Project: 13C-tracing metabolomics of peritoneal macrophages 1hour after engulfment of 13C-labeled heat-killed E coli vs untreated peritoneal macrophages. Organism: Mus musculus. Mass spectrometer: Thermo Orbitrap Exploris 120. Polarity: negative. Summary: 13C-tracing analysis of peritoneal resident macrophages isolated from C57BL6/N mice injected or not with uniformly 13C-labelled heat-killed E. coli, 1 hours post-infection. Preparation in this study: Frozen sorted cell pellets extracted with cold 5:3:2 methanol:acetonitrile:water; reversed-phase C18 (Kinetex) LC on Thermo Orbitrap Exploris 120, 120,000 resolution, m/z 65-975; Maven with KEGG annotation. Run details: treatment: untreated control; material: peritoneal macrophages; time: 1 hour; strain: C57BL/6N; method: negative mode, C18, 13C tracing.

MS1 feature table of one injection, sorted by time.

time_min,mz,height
3.69,157.051,7.5e5
3.69,299.099,6.3e5
3.69,83.025,5.7e5
3.69,194.049,4.8e5
3.69,171.066,4.3e5
3.69,229.072,3.3e5
3.69,169.051,3.0e5
3.69,199.061,3.0e5
3.69,215.056,3.0e5
3.69,210.044,2.5e5
3.69,99.045,2.2e5
3.69,317.124,2.2e5
3.69,611.384,2.1e5
3.69,122.976,2.0e5
3.69,373.054,2.0e5
3.69,185.045,1.8e5
3.69,315.181,1.8e5
3.69,291.145,1.5e5
3.69,285.098,1.4e5
3.69,820.563,1.4e5
3.69,83.050,1.4e5
3.69,534.354,1.3e5
3.69,144.067,1.3e5
3.69,331.104,1.2e5
3.70,175.061,6.5e5
3.70,273.134,4.0e5
3.70,256.236,3.9e5
3.70,73.029,2.4e5
3.70,287.150,2.0e5
3.70,71.014,2.0e5
3.70,102.020,1.9e5
3.70,431.320,1.7e5
3.70,132.030,1.7e5
3.70,346.993,1.7e5
3.70,125.061,1.5e5
3.70,373.150,1.5e5
3.70,241.145,1.5e5
3.70,301.093,1.5e5
3.70,307.194,1.4e5
3.70,345.119,1.3e5
3.70,357.156,1.3e5
3.70,287.077,1.1e5
3.70,231.087,8.5e5
3.70,187.061,7.9e5
3.70,245.103,7.7e5
3.70,227.093,5.2e5
3.70,743.523,4.8e5
3.70,203.056,4.0e5
3.70,259.082,3.8e5
3.70,217.108,3.6e5
3.70,85.029,3.4e5
3.70,241.108,3.4e5
3.70,746.514,3.3e5
3.70,245.067,3.2e5
3.70,231.124,3.1e5
3.70,315.145,3.1e5
3.70,133.051,3.0e5
3.70,189.040,3.0e5
3.70,199.098,2.6e5
3.70,247.082,2.5e5
3.70,772.529,2.3e5
3.70,347.135,2.2e5
3.70,303.109,2.2e5
3.70,289.093,2.1e5
3.70,113.061,2.1e5
3.70,389.292,2.0e5
3.70,329.161,1.9e5
3.70,233.103,1.9e5
3.70,229.145,1.8e5
3.70,247.119,1.8e5
3.70,201.040,1.7e5
3.70,213.113,1.7e5
3.70,136.991,1.7e5
3.70,403.197,1.5e5
3.70,333.156,1.5e5
3.70,273.171,1.5e5
3.70,876.506,1.5e5
3.70,231.051,1.4e5
3.70,160.062,1.3e5
3.70,821.566,1.2e5
3.70,407.266,1.2e5
3.70,269.140,1.1e5
3.70,205.072,9.6e4
3.71,750.546,8.0e5
3.71,273.098,7.9e5
3.71,165.019,7.8e5
3.71,742.540,5.6e5
3.71,217.072,5.5e5
3.71,744.555,5.1e5
3.71,121.030,4.8e5
3.71,213.077,4.4e5
3.71,143.071,4.4e5
3.71,189.077,4.1e5
3.71,243.087,3.8e5
3.71,241.072,3.5e5
3.71,287.114,3.5e5
3.71,728.561,3.5e5
3.71,726.545,3.0e5
3.71,289.129,2.9e5
3.71,301.129,2.9e5
